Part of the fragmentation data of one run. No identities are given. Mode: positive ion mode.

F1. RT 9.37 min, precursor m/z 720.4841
- <5%: 101.0599, 717.1318, 226.9536, 717.4682, 717.7900, 243.9402, 718.4724, 420.8495
- 5-20%: 184.0752
- >20%: 720.4850

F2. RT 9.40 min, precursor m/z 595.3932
- 5-20%: 252.8768, 320.8633, 184.8896, 184.0745, 158.9650
- >20%: 595.3980

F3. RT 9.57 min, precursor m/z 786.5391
- <5%: 749.4988, 604.5369, 724.4899, 600.5048
- 5-20%: 605.5483, 603.5323, 146.9823, 185.0751, 784.5107, 783.5645, 750.0051, 785.0145
- >20%: 786.5403, 184.0744

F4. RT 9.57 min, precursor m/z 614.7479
- 5-20%: 362.8311, 563.3723, 611.9272, 612.4080
- >20%: 614.7454

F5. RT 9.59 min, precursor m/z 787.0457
- <5%: 785.0030, 185.0770, 750.5080, 600.5150, 604.5375, 606.5551
- 5-20%: 605.5532, 603.5335, 750.0067, 784.5045, 146.9830
- >20%: 184.0745, 787.0444, 785.5232

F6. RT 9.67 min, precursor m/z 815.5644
- <5%: 812.5355, 813.5427, 628.5399, 627.5372, 175.1360, 226.9532, 813.6185, 605.5533, 814.0238, 120.9666
- 5-20%: 185.0762
- >20%: 815.5614, 184.0747, 207.9991

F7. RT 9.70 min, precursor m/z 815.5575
- <5%: 813.5279, 814.0303, 605.5490, 185.0796, 630.5478, 812.5175, 813.6269, 117.0921, 812.6275, 120.9643, 627.5399
- 5-20%: 208.0007
- >20%: 815.5602, 184.0742

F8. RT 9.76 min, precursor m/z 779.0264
- <5%: 578.5281, 101.0592, 600.5075, 226.9521, 86.0955, 467.2675
- 5-20%: 146.9825, 777.5166, 599.5095, 723.4938, 577.5201, 184.0750, 724.5024
- >20%: 779.0261

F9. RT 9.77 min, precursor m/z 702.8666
- <5%: 227.9498
- 5-20%: 701.1154, 362.9292, 700.7851, 430.9153
- >20%: 226.9524, 158.9644

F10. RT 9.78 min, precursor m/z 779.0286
- <5%: 600.5068, 724.4935, 184.0729, 226.9529, 578.5329, 86.0975, 164.9916, 776.5466
- 5-20%: 146.9818, 723.4924, 599.5038, 577.5200
- >20%: 779.0282, 777.5190

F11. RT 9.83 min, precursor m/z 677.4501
- 5-20%: 158.9658, 226.9513, 265.9651, 129.9883, 252.8784, 673.7855, 675.7794, 675.4537, 653.4250, 200.9553
- >20%: 677.4482

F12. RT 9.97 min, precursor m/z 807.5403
- <5%: 101.0618, 207.9986, 625.5217, 158.9634, 603.5428, 805.2012, 749.5051, 352.8376, 265.9612, 804.5130
- 5-20%: 146.9817, 226.9515
- >20%: 807.5483, 184.0756

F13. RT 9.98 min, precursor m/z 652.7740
- 5-20%: 649.4382, 158.9646, 311.2997, 320.8633, 242.9242, 243.9407, 649.7736, 628.7466, 297.2820
- >20%: 652.7686, 226.9538, 283.2641

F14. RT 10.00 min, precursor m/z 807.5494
- <5%: 226.9523, 158.9657, 749.4999, 146.9839, 129.9853, 625.5259, 804.1656, 804.5078, 805.2018, 804.8605
- 5-20%: 184.0747, 207.9984, 265.9675
- >20%: 807.5466

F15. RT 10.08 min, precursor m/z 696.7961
- 5-20%: 672.7924, 673.1251, 158.9641, 311.2961, 673.4586, 673.7968, 677.8101, 648.4642, 695.1141, 677.4494
- >20%: 696.7940, 226.9516

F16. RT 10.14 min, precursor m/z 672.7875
- 5-20%: 669.4719, 265.9637, 669.9717, 226.9519, 670.4686, 670.9699, 670.6286, 313.3064
- >20%: 672.7856, 311.2956, 312.3014, 283.2648, 284.2709, 669.6222

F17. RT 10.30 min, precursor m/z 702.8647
- <5%: 265.9615, 294.9415, 700.0089, 227.9546, 677.4553, 700.7881, 701.1360
- 5-20%: 362.9290, 430.9175, 90.9763
- >20%: 226.9531, 158.9652

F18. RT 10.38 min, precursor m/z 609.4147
- <5%: 158.9655, 129.9892, 200.9538, 90.9764
- 5-20%: 265.9641, 226.9549
- >20%: 609.4131

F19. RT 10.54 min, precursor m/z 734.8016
- <5%: 265.9697, 692.1334
- 5-20%: 90.9772, 711.4805, 184.0744, 711.1493, 711.8259, 710.8137, 362.9246, 731.1508, 712.1512, 129.9881
- >20%: 226.9522, 158.9655

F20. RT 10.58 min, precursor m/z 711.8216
- 5-20%: 692.1349, 216.9251, 129.9892, 158.9648, 710.1407, 692.4655, 265.9664, 686.4563, 693.1373, 445.2868, 692.7994, 243.9431
- >20%: 711.8195, 226.9536

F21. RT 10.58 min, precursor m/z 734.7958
- 5-20%: 184.0737, 711.8207, 710.8000, 711.1581, 362.9282, 218.9217, 90.9766, 710.1424, 712.4858, 294.9413
- >20%: 226.9523, 711.4829, 265.9648, 158.9658

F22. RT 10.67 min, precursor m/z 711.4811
- <5%: 243.9387, 200.9507, 304.9745, 107.9673, 692.1249
- 5-20%: 226.9532, 265.9629, 216.9242, 158.9659
- >20%: 711.4825

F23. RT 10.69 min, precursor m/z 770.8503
- <5%: 712.1368, 90.9780, 498.9083, 431.9153, 520.7856, 226.9022, 745.1668
- 5-20%: 158.9656, 430.9119, 265.9638, 227.9561, 294.9424
- >20%: 226.9525, 362.9269

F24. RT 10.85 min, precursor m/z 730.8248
- 5-20%: 320.8670, 216.9231, 90.9784, 129.9892, 184.0744, 255.9346, 711.8082, 711.4702, 304.9692, 712.1545
- >20%: 730.8302, 226.9531, 158.9655, 265.9621

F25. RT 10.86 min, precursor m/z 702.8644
- <5%: 701.1427, 227.9565, 363.9314, 129.9887
- 5-20%: 362.9255, 430.9138, 294.9410, 265.9661, 90.9765
- >20%: 226.9522, 158.9651

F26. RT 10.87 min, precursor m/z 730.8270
- 5-20%: 158.9637, 265.9630, 711.4718, 90.9769, 129.9858, 362.9289, 320.8622, 712.1524, 252.8756, 294.9435, 184.0738, 728.4514
- >20%: 226.9533, 730.8272

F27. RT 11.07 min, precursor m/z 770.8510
- <5%: 129.9889, 749.8365, 750.4974, 750.1826, 195.0028, 431.9189, 498.8934
- 5-20%: 158.9649, 430.9140, 265.9644, 294.9407, 90.9775
- >20%: 226.9525, 362.9286

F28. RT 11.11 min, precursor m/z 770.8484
- <5%: 227.9559, 750.1811, 749.5090, 129.9906, 749.8211
- 5-20%: 158.9644, 430.9142, 294.9386, 90.9764, 265.9618
- >20%: 226.9526, 362.9267

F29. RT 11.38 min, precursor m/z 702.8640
- <5%: 227.9587, 129.9893, 265.9645
- 5-20%: 158.9650, 362.9263, 90.9776, 294.9393, 430.9117
- >20%: 226.9524

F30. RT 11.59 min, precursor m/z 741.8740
- <5%: 430.9162, 739.8242
- 5-20%: 401.9424, 266.9656, 362.9247, 90.9780, 197.9782, 469.9299, 333.9500, 336.9231
- >20%: 265.9635, 226.9513, 158.9650, 129.9885

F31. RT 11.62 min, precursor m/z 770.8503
- <5%: 129.9889, 228.9557, 227.9529
- 5-20%: 362.9267, 158.9645, 430.9119, 294.9406, 90.9776, 265.9630
- >20%: 226.9521

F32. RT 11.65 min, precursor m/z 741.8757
- 5-20%: 158.9646, 401.9382, 362.9258, 197.9757, 294.9334, 90.9786, 266.9706, 200.9546, 430.9174, 469.9238
- >20%: 226.9516, 265.9641, 129.9889

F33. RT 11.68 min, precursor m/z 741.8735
- <5%: 227.9571, 333.9483
- 5-20%: 129.9880, 90.9776, 200.9506, 469.9246, 266.9658, 197.9760, 362.9355
- >20%: 226.9530, 265.9632, 158.9649, 401.9383

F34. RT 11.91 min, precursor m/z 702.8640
- <5%: 294.9404, 265.9636, 129.9880, 227.9582, 701.1411
- 5-20%: 362.9271, 430.9114, 90.9774
- >20%: 226.9526, 158.9653

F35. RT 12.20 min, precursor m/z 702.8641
- <5%: 294.9398, 227.9570
- 5-20%: 362.9267, 430.9128, 90.9763
- >20%: 226.9526, 158.9657

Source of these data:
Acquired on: impact
Sample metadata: blank or medium control
Run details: method: C18 RP-UHPLC positive maXis Impact
